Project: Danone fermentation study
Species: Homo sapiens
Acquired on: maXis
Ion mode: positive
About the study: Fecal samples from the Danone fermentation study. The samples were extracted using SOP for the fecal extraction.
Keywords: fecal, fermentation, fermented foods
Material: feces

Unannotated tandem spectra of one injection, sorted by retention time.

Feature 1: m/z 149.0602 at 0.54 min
149.0602	999
105.0326	152
146.0516	29
130.0547	28
129.0343	25
126.0273	24
140.9507	18
97.0638	13

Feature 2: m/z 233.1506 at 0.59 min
105.0344	999
233.1531	676
209.0615	562
215.0916	510
187.1432	427
216.0942	406
211.0726	395
207.0553	364
205.9624	354
197.0096	333
188.1501	323
87.0978	312
195.9674	281
215.0642	271
187.0872	260
85.0655	250
197.1169	250
215.0129	239
215.1542	239
102.0528	229
190.9728	229
163.0775	218
165.0847	218
169.0477	218
214.1483	218
152.0621	208
182.9943	208
205.0359	208

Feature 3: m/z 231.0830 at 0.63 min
231.0840	999
200.0810	97
129.1047	93
226.8273	93
143.0276	86
187.1410	81
198.0479	81
209.0649	81
128.0642	76
177.0773	76
168.0219	74
206.1483	74
132.1028	72
183.0811	70
197.0157	65
206.9966	65
139.9890	63
207.0156	60
215.0896	56
169.0754	53
95.0125	51
115.9904	51
185.1255	51
203.0650	51
173.0755	49
229.1537	49
115.9629	42
147.0368	42

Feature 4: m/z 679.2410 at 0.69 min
365.1368	999
337.1050	621
366.1409	318
338.1154	230
365.0896	130
484.1570	98
495.8399	67
444.0016	63
407.9027	61
483.3035	61
422.1004	58
471.0966	58
553.0134	54
512.4282	52
337.0105	50
338.0207	50
488.9891	50
560.7513	50
561.9886	50
203.0765	44
243.1081	44
399.9240	42
413.0079	42
461.9417	42
507.9388	42
486.8840	40
521.9437	40

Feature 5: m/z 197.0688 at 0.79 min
197.0681	999
105.0350	232
140.0428	211
121.0309	108
151.0495	72
180.0662	65
141.0914	59
174.9721	59
190.9909	59
126.0325	56
137.0456	51
138.1093	51
182.0455	49

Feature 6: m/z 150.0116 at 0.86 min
105.0340	999
150.0116	579
122.0186	262
122.0946	201
132.0076	140
84.9579	134
104.0059	122
116.0744	97
120.0792	97

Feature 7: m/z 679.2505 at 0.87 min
365.1378	999
337.1035	547
366.1423	244
338.1071	162
365.0735	73
498.3597	70
586.0451	49
210.0193	46
236.0519	46
407.8482	46
338.0721	43
366.0963	40

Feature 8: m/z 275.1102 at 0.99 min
275.1069	999
128.0428	115
105.0283	103
86.0981	91
235.9454	88
247.0068	88
247.0862	82
192.0256	76
228.8447	76
235.0936	76
132.0450	73
259.1122	73
157.0512	70
121.1035	67
247.9620	67
217.1089	64
189.1217	61
193.0871	61
264.0657	61
163.0758	58
252.9955	51

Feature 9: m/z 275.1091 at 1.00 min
275.1093	999
217.1084	124
236.0715	86
253.1578	86
273.1896	76
136.9274	71
214.0900	63
243.0494	61
167.9935	58
205.0360	53
259.1150	53
97.0662	48
218.1097	48
221.0734	48
260.1588	46
246.9852	41

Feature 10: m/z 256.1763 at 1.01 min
239.1478	999
133.0845	335
89.0582	242
180.0568	126
235.0680	116
134.0776	100
245.0311	100
211.0259	96
125.0883	93
151.0529	93
133.0509	90
139.1234	86
183.0507	83
246.0989	83
143.1101	76
211.9381	76
233.9802	73
212.0938	70
240.9570	66
177.1127	63
160.9897	60
225.0438	60
239.0602	60
238.1198	56
214.0143	53

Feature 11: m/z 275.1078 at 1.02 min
275.1089	999
259.1123	152
112.9934	127
234.1764	124
234.9731	117
134.9999	103
248.0072	96
199.0434	93
111.0798	90
239.1326	90
229.9741	83
175.1472	79
229.0454	76
251.0868	76
238.9931	72
169.9405	69
230.0255	55

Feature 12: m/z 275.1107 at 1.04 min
275.1111	999
112.9902	105
171.1142	99
121.0647	95
198.0462	95
254.0012	92
83.0859	86
149.0648	86
102.9703	83
164.9888	83
223.0634	83
259.1139	80
109.0257	76
268.8876	76
257.1297	73
223.0886	67
238.9131	67
211.0294	60
217.1034	57
151.0656	54
273.1078	54

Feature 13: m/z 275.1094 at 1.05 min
275.1093	999
205.9531	106
130.0653	88
259.9926	78
270.9941	75
105.0189	73
186.0506	73
113.0712	67
105.0332	65
181.9642	65
169.1054	62
215.0237	60
134.9364	57
143.0780	57
247.9893	57
258.1665	54
235.0255	49
176.9458	47
211.9605	47
241.9973	44
171.1119	42
231.0582	42
255.0468	42

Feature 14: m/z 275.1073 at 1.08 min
275.1093	999
217.1057	96
255.1138	78
246.1223	67
160.0769	65
181.1566	65
234.9480	60
223.0513	54
169.0986	52
201.0633	52
230.0223	47
252.0281	47
234.0004	41

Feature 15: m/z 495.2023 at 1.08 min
337.1066	999
338.1087	266
337.0709	130
181.0787	89
386.9901	89
433.5110	69
306.1264	67
328.0637	63
202.0572	56
399.0536	56
469.0661	56
428.9988	54
340.8244	52
173.1244	50
105.0313	48
243.0334	48
315.0795	48
439.0126	48
331.0598	45
370.9062	45
258.0096	43
313.0300	43
476.2975	43
304.0955	41
327.1089	41
388.0736	41
400.1078	41
439.0792	41

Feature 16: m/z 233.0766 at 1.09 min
233.0774	999
209.0667	105
197.0146	61
105.0314	58
164.0614	46
205.0675	33
147.0208	31
181.0117	30
204.9807	29
197.0772	27
99.0780	24
224.0525	24
131.0660	21
137.0974	21

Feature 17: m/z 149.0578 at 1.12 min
149.0591	999
105.0326	180
117.0394	52
134.0969	42
84.9575	33
106.0390	33
142.9816	28
131.0058	26
122.0215	17

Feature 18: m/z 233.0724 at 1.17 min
215.0223	999
198.0177	272
154.0660	242
176.0172	242
217.0369	242
173.0863	232
105.0353	222
187.0265	212
228.9617	212
185.9319	202
136.9250	192

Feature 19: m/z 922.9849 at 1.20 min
789.9883	999
677.9705	559
565.9633	426
321.9315	297
790.9955	271
247.9296	263
453.9473	204
319.9347	173
245.9350	158
246.9202	154
678.9720	150
299.9242	128
545.9556	121
543.9625	108
454.9342	106
566.9634	99
317.9357	98
250.9123	91
341.9368	88
657.9705	87
339.9406	83
256.9659	78
451.9533	78
175.9833	76
413.9375	72
431.9445	60
563.9690	60
677.9077	60

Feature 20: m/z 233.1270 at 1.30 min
188.0695	999
102.0524	675
233.1277	601
105.0358	472
163.0772	435
204.0202	305
103.0446	296
142.1144	296
204.0530	296
161.0018	287
164.0789	268
118.0657	231
189.1607	231
209.9571	185
231.0623	185
146.0608	176
207.0539	157
201.9780	148

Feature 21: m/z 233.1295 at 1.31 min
188.0739	999
105.0306	631
116.8578	500
209.0595	470
144.0434	426
215.0240	411
102.0530	397
186.9343	382
189.0748	382
210.9316	382
179.0002	367
224.0102	353
146.0618	323
197.0128	294
163.0699	279
192.9783	279
170.0608	235

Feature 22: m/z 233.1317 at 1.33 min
105.0331	999
188.0671	605
209.0625	366
189.0690	288
175.1081	253
179.0029	246
216.0263	211
145.0204	197
102.0555	183
160.9908	176
147.0396	169
197.0835	169
179.0626	162
197.0138	155
118.0631	148
156.9973	148
215.0218	148
146.0599	141
192.9398	141
204.9452	134
170.0626	127

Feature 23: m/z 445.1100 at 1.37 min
445.1132	999
233.0788	159
291.0864	94
197.0123	84
432.9546	75
309.0487	68
438.1851	49
172.9487	47
248.0485	47
256.1486	44
394.8689	44
163.0690	42
241.0374	42
170.0825	41
396.9665	41
123.0479	39
407.0600	39
139.0397	36
221.0719	36
299.0366	36
328.0364	36
160.9882	34
254.0311	34
333.0219	34
267.0238	32
211.9722	31
359.0872	29
370.8041	29

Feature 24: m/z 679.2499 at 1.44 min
365.1368	999
337.1031	850
366.1389	237
338.1022	133
257.9115	65
495.1623	49
524.9944	49
617.0285	48
642.9699	45
366.0728	43
618.0343	43
255.1322	42
365.4531	40

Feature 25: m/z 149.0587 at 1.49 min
149.0595	999
105.0329	202
122.0175	18

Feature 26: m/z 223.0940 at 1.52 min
223.0921	999
163.0771	47
134.0935	46
170.9572	39
100.9910	37
105.0333	33
190.9599	33
206.0460	31
217.9628	30
101.0228	29
117.0553	29
157.9744	29
205.0871	29
149.0220	27
207.0731	27
163.1109	26
154.0888	25
206.1072	24

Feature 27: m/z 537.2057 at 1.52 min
337.1047	999
338.1145	225
225.1081	138
223.0962	97
339.1098	78
242.9976	58
226.1126	53
494.5407	51
521.0262	49

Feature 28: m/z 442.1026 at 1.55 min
291.0923	999
319.0648	593
235.0301	578
233.0764	562
209.0064	531
305.0200	515
353.0786	500
304.1933	484
388.9368	484
277.1423	437
347.0451	437
395.1053	437
214.9914	421
225.0988	406
311.1574	390
340.0841	390
239.1142	343
293.0662	343
417.0873	343
421.1667	343
197.0127	328
267.0103	328
273.0233	328
283.0221	328
123.0425	312
161.0595	312
357.1141	312
378.9537	297

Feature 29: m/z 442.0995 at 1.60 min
233.0860	999
291.0916	627
224.0969	500
319.0682	430
289.0377	407
385.2007	349
253.0416	337
439.7890	325
436.8036	314
86.0984	290
239.0343	290
217.0220	279
235.9349	267
330.8540	267
370.0511	267
177.0565	256
237.0388	256
273.0230	256
362.0098	256
105.0319	244
215.1359	244
346.9951	244
212.1337	232
288.0486	232
123.0402	221
438.9922	221
280.0535	209
149.0457	186

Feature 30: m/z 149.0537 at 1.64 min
105.0327	999
135.1057	238
95.0530	104
122.0126	83
97.0049	79
130.0111	76
106.0387	59

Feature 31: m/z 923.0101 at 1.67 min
923.0092	999
789.9882	797
677.9740	501
565.9613	226
321.9288	214
247.9324	144
790.9950	133
319.9300	109
339.9399	104
453.9523	92
545.9649	82
245.9434	70
431.9438	68
256.9669	65
229.9216	60
250.9137	57
342.9195	53
675.9284	51
246.9160	50
341.9303	49
563.9660	49
238.9488	48
791.9938	47
594.9955	46
411.9332	46
525.9506	46
173.9885	45
254.9698	44

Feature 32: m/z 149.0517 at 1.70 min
105.0341	999
135.1031	165
119.0374	75
84.9616	67
140.0165	65
130.0831	62
104.0094	59

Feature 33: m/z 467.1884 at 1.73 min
467.1912	999
97.0276	101
309.1030	101
287.1275	87
233.0783	76
212.0505	74
357.0932	74
312.0575	71
140.0410	68
228.8929	68
302.9849	68
259.0727	65
446.9323	65
194.0249	63
233.0477	63
248.9521	63
348.0919	63
268.1513	55
186.9292	52
336.2166	49
185.1223	46
239.0034	46
293.9967	46
419.1232	46
305.1256	44
325.1180	44

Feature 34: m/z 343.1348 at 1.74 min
163.0751	999
105.0337	385
164.0746	212
243.9754	97
181.0460	89
285.0655	89
309.0507	89
151.0459	79
257.0970	79
224.0694	76
234.0220	73
278.0267	73
308.1118	71
145.0670	68
209.0293	68
215.0116	68
243.0803	68
256.0491	66
152.0508	63
286.0459	63
311.1906	63
341.2584	63
140.0458	58
326.9618	58
122.0601	55
129.0992	55
133.0828	55
184.1029	55

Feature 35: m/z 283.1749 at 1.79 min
89.0611	999
283.1784	865
133.0863	596
177.1114	309
235.0528	125
107.0687	114
151.1003	112
195.1265	105
90.0648	101
194.9905	83
88.9580	79
201.1021	75
178.1173	59
190.0936	59
239.0514	59
265.1504	57
266.0665	55
209.0985	50
217.0357	48
259.0575	48
133.0597	46
196.1194	46
195.1814	44
244.9920	44
253.0826	44

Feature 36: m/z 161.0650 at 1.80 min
161.0650	999
139.0522	175
143.0688	93
126.0441	80
148.0431	67
127.0770	63
148.0579	57
143.0326	36
141.1078	34

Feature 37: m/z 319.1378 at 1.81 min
319.1371	999
261.1299	151
303.1421	132
119.0530	74
236.0543	62
243.0513	62
277.1271	57
305.7641	57
154.0533	52
265.0695	52
291.0222	49
150.0607	48
232.0204	48
153.9791	46
199.0601	46
247.0945	43
238.8982	40
240.7686	40
163.0293	38
266.1431	38
274.9856	38
300.1882	35
94.0665	34
130.9865	34
222.9082	34
229.0621	34
262.1374	34
306.8299	34

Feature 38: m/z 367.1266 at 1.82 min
365.1371	999
321.1225	337
181.0353	77
277.0950	77
207.0537	73
251.0706	50
234.0823	47
134.0968	42

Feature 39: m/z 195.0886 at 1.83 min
195.0884	999
138.0667	258
135.0467	178
123.0359	110
111.0749	75
133.0890	73
110.0692	66
175.0553	66
154.9328	62
127.0862	57
138.0475	50
170.9464	50
186.9319	48
116.0627	43

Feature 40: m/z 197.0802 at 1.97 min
197.0785	999
151.0398	954
179.0677	364
119.0491	155
152.0425	155
151.0779	115
181.0856	101
125.0582	94
153.1209	83
130.0285	81
174.9770	79
83.0496	61
135.0786	58
174.0542	56
105.0280	54
174.9498	54
190.9669	54
151.0184	49
177.0901	47
143.0036	38

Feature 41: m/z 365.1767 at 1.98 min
365.1754	999
347.1677	541
363.1629	179
277.0463	124
223.0572	121
233.0758	121
325.9923	114
339.3573	110
348.1750	107
131.0501	93
244.0534	93
308.0671	93
217.0758	90
261.0692	90
205.0954	86
252.0687	86
216.1214	83
283.0502	79
345.2816	79
156.9789	76
163.0216	76
217.1287	76
219.0466	76
281.0241	76
321.0460	76
355.9134	76
215.0717	72
243.0946	72

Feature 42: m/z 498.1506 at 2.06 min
185.0805	999
498.1535	640
227.0917	290
186.0844	268
209.0827	211
153.0561	189
133.0508	151
281.0983	146
154.0620	131
317.1276	115
299.1100	114
170.0593	101
351.1036	94
259.0821	76
318.1254	67
85.0274	66
115.0377	66
219.0111	66
263.0875	66
251.1232	65
133.0272	59
197.0800	59
191.0301	58
221.0843	56
281.1305	54
193.1143	51
236.0679	51
243.0185	51

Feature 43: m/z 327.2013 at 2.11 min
133.0864	999
327.1986	896
89.0592	826
177.1103	437
90.0634	88
134.0906	84
221.1329	81
239.1520	78
195.1225	75
283.1706	68

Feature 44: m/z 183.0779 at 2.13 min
183.0784	999
161.0654	183
113.9630	101
97.9675	80
159.0611	63
93.0208	54
147.0690	49
126.0419	47
139.0024	47
159.9702	47
165.0917	46
139.0532	41
141.9655	41
137.0975	40
162.0637	40
160.0593	36
125.0584	34
171.0727	34
131.9720	31
165.0647	31
116.9702	30
119.0827	30
130.9806	30
161.9608	30
117.9811	29

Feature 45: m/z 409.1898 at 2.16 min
409.1893	999
391.1971	161
407.1964	98
407.1425	66
375.2045	64
391.2607	64
298.0982	62
112.0732	59
265.0341	59
212.0658	57
189.1247	52
305.1350	48
150.0591	46
307.0308	46
398.8355	46
231.0875	45
393.2007	45
278.9824	43
364.9707	43
146.0596	39
207.1080	36
320.9156	36
365.1399	36
366.0297	36
406.2638	36
272.0642	34
159.0808	32
222.0673	32

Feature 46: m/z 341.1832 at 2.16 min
163.0760	999
339.1092	320
105.0336	285
185.1007	186
103.0400	173
341.1829	160
87.0462	144
89.0583	138
235.0451	128
227.1900	125
91.0520	109
135.1223	109
237.1167	109
303.1356	109
162.0691	106
189.1289	106
327.2005	106
207.1238	99
236.0138	99
238.1209	90
240.1512	90
297.0995	90
298.0133	90
306.1809	90
320.0715	90
133.0871	86
234.0445	86
281.1261	86

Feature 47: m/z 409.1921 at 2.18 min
391.1938	999
407.2015	349
205.1139	198
137.0590	187
368.0747	138
209.0906	116
89.0351	113
248.0137	113
251.0873	113
220.0247	106
227.0916	102
392.2046	102
162.9153	99
182.1083	95
324.1178	95
192.1222	88
238.0495	88
180.1092	81
345.1295	81
348.0092	81
179.1076	78
262.0036	78
287.0951	78
393.1944	78
125.0563	74
285.1442	74
390.1893	74
182.0769	71

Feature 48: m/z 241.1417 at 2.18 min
241.1408	999
181.0853	163
115.0475	125
149.0863	87
155.1072	84
134.0673	73
105.0275	71
172.0402	71
199.0253	71
192.1021	68
168.0918	62
207.0723	60
81.0724	54
148.0809	54
157.0820	54
161.1219	54
203.0259	54
234.0682	52
171.0311	49
202.0215	49
239.1299	46
126.0530	43

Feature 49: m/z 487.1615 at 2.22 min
301.0748	999
209.0788	462
302.0728	134
210.0826	61
303.0852	48

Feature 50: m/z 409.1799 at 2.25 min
407.1914	999
140.0787	552
353.0478	522
391.1680	522
239.0109	492
328.9681	492
208.0659	477
277.0437	477
389.1698	477
237.1188	462
393.1973	447
172.9445	432
339.0516	432
277.0784	417
377.0753	403
407.0207	403
175.1010	373
285.1148	373
151.0375	358
268.0804	358
279.0610	358
177.0419	343
233.1633	343
251.0802	328
353.2104	328
362.2227	328
245.0528	313
338.9974	313

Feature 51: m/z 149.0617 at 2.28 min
149.0592	999
105.0319	284
105.0023	36
95.0508	26
130.9612	25
135.0880	23
137.0051	20
134.0431	19
78.9973	17
106.9354	17
